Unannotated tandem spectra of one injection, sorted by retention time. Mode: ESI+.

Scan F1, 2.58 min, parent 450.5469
m/z: 112.965 130.977 148.990 167.002 187.008 191.001 199.018 205.021 217.035 223.033 377.011
Height: 171 999 661 284 366 130 102 686 122 401 95

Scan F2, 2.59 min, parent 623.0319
m/z: 125.966 269.924 287.936 289.932 290.915 291.927 311.937 329.948 331.944 349.956 351.951 352.936 353.947 373.957 391.968 393.964 395.960 413.970 415.967 455.983 457.979 475.989 477.986 478.985 540.004 541.007 558.015 623.032
Height: 39 63 53 92 61 47 40 49 154 36 101 36 52 54 40 259 49 171 154 213 78 242 397 40 999 101 345 932

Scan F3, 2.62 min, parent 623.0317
m/z: 125.966 269.924 287.935 289.931 290.916 291.927 311.936 329.948 331.944 333.940 351.951 352.935 353.946 373.957 393.963 395.959 413.971 415.966 455.983 457.977 475.990 477.985 478.980 540.004 541.007 558.015 559.019 623.032
Height: 43 51 45 76 51 47 39 48 125 43 100 34 51 51 254 40 155 139 197 65 226 397 35 999 103 330 35 927

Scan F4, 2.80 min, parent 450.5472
m/z: 98.946 130.976 148.989 167.002 184.965 187.007 191.002 205.019 206.027 223.032
Height: 115 999 768 280 88 441 230 759 101 361

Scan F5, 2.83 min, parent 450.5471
m/z: 84.049 110.045 112.962 130.977 148.988 149.989 150.985 167.000 187.008 205.020 209.016 223.036
Height: 166 189 152 999 719 152 136 181 641 638 148 335

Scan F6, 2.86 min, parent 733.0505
m/z: 130.976 148.989 167.001 223.032 377.007 386.013 397.021 602.022 622.028 623.030 641.004 644.011
Height: 417 302 107 31 463 91 34 131 999 145 35 138

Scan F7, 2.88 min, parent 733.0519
m/z: 130.977 148.989 167.001 377.008 386.016 397.021 602.024 622.029 623.030 624.039 640.997 644.012
Height: 356 230 126 482 90 58 88 999 118 36 45 170

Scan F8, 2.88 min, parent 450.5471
m/z: 100.964 102.026 130.977 148.989 167.001 187.008 191.004 197.111 205.020 223.033 377.011
Height: 124 131 999 512 288 599 97 132 740 290 97

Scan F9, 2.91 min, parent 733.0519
m/z: 130.977 148.989 167.002 223.034 377.009 386.014 397.018 602.023 622.028 623.031 641.003 644.011
Height: 401 309 167 39 531 151 48 144 999 134 54 143

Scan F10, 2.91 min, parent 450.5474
m/z: 70.031 112.962 129.075 130.977 148.989 167.002 187.007 205.019 217.029 223.029 225.026 377.000
Height: 52 169 58 999 364 185 155 220 54 267 58 76

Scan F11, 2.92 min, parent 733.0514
m/z: 130.977 148.989 167.000 377.009 386.014 397.021 602.020 622.028 623.027 641.003 644.012
Height: 474 336 145 529 82 52 125 999 155 42 172

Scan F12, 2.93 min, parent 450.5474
m/z: 98.948 112.963 130.976 148.989 166.959 167.001 187.009 188.008 205.020 223.030 240.930 377.005
Height: 113 106 999 651 136 223 350 99 586 323 110 242

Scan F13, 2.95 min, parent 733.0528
m/z: 130.976 148.989 167.002 376.693 377.009 386.014 397.021 602.019 622.029 623.031 624.038 641.003 644.012 645.015 698.001
Height: 450 283 115 33 538 109 54 127 999 135 39 45 235 50 31

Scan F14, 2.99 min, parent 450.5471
m/z: 98.948 100.962 110.042 112.965 130.976 131.985 148.988 150.983 167.000 187.008 205.020 223.033 377.012
Height: 107 104 112 132 999 112 652 108 197 619 360 336 132

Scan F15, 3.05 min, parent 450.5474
m/z: 98.947 130.977 148.989 167.001 187.006 189.025 205.020 209.016 223.032
Height: 127 885 686 285 441 113 999 124 269

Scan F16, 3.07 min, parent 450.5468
m/z: 82.949 84.048 110.045 112.964 129.075 130.975 148.989 167.002 187.007 205.022 223.030 316.951 339.991
Height: 128 110 110 198 151 920 999 279 853 737 439 111 115

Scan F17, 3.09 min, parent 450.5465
m/z: 116.960 129.077 130.977 148.989 167.001 168.995 187.008 191.002 205.022 223.031 268.118 274.916 377.005
Height: 80 87 999 519 314 79 375 149 437 161 80 77 96

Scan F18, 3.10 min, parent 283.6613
m/z: 70.031 84.048 98.948 110.044 112.058 116.958 129.077 130.027 130.976 148.990 167.002 191.004 192.006 195.096 205.078 209.015 209.072 223.036 231.109 254.146
Height: 104 105 110 236 97 64 77 65 999 629 272 537 77 59 54 328 75 55 139 104

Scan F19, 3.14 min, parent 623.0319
m/z: 125.966 269.923 274.918 287.935 289.931 290.916 291.927 311.937 329.947 331.944 333.939 351.951 353.948 371.960 373.956 393.964 395.960 413.970 415.966 455.982 457.978 475.989 477.985 478.983 540.004 541.008 558.014 623.031
Height: 36 55 36 49 83 59 46 38 56 131 46 96 54 35 48 256 42 163 143 213 66 259 382 46 999 101 338 915

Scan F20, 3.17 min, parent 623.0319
m/z: 125.966 269.923 287.935 289.931 290.916 291.926 309.941 311.936 329.947 331.943 351.951 352.935 353.946 373.956 393.963 395.961 413.970 415.966 455.982 457.978 475.989 477.985 478.983 540.003 541.006 558.014 559.018 623.031
Height: 44 54 41 69 50 50 35 49 40 133 103 35 45 49 272 43 156 136 216 67 254 383 46 999 105 335 37 976

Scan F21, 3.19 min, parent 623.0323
m/z: 125.966 247.918 269.923 287.935 289.931 290.914 291.926 329.948 331.944 333.938 349.956 351.952 353.946 373.957 391.969 393.964 395.960 413.971 415.965 455.982 457.980 475.990 477.986 478.985 540.004 541.006 558.015 623.032
Height: 39 39 55 50 83 49 40 47 133 50 38 101 51 48 40 238 36 159 149 205 62 247 392 37 999 105 346 918

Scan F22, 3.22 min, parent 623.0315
m/z: 125.966 269.923 274.919 287.936 289.931 290.915 291.927 329.948 331.943 333.940 349.956 351.952 353.946 373.956 393.964 395.959 413.971 415.966 455.982 457.979 475.989 477.986 478.986 540.003 541.006 558.015 559.017 623.031
Height: 47 53 35 51 72 54 43 41 124 45 36 101 47 48 243 48 159 141 205 76 224 384 36 999 109 348 36 925

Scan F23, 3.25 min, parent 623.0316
m/z: 125.966 269.924 287.935 289.931 290.915 291.927 311.937 329.948 331.944 333.940 351.951 352.937 353.947 373.957 393.964 395.959 413.970 415.965 455.983 457.979 475.990 477.985 478.981 540.004 541.007 558.015 559.016 623.031
Height: 45 62 41 81 52 53 44 52 127 40 103 41 51 44 258 42 147 143 219 67 251 393 41 999 114 325 37 971

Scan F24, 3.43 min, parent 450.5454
m/z: 110.044 112.963 120.054 127.060 129.076 130.977 136.047 148.990 150.987 167.000 187.007 205.018 223.033 224.037 226.139
Height: 144 196 123 141 148 999 124 825 120 344 596 485 440 97 129

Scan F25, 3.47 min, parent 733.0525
m/z: 112.964 130.976 148.988 150.985 167.001 263.125 377.007 386.013 397.020 602.017 622.029 623.035 640.996 644.010
Height: 43 402 323 31 146 32 530 119 33 132 999 157 74 245

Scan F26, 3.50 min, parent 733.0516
m/z: 112.965 115.012 130.976 148.988 167.002 171.055 223.032 263.124 376.701 377.009 386.014 397.020 602.023 622.027 623.031 640.998 644.010 645.017
Height: 35 43 374 269 129 40 34 51 36 430 76 31 130 999 168 43 246 46

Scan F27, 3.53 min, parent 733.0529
m/z: 129.076 130.977 148.989 167.001 171.052 377.010 386.015 602.018 622.028 623.035 624.038 641.006 641.500 644.010
Height: 33 469 276 149 33 578 63 89 999 142 46 48 37 243

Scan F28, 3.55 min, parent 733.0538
m/z: 112.964 115.058 120.053 130.976 148.989 149.994 167.001 168.997 171.056 185.014 223.032 377.009 386.016 397.021 602.023 622.030 623.038 624.037 641.004 644.013 645.008
Height: 40 38 38 459 347 36 156 39 31 34 37 565 99 61 133 999 154 36 30 303 57

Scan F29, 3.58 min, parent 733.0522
m/z: 112.966 115.011 130.976 148.990 167.001 263.126 377.008 386.013 397.018 602.019 622.029 623.030 624.036 641.000 644.010 645.018
Height: 41 34 470 290 143 30 535 104 41 107 999 149 53 37 300 65

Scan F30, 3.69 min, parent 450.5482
m/z: 130.977 136.049 148.989 167.001 187.008 205.021 207.027 211.123 223.033 405.021
Height: 999 148 728 244 537 397 124 128 278 150

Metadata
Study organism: Skin microbe isolates
Instrument: impact HD
Preparation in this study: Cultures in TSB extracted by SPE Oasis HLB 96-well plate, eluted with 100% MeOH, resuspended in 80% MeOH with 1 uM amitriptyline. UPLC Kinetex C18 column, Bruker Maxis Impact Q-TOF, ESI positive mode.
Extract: SPE HLB, 100% MeOH elution
Medium: TSB
Setting: human skin isolate
Material: culture extract of skin isolate
Project: Human Skin Microbiome Isolates
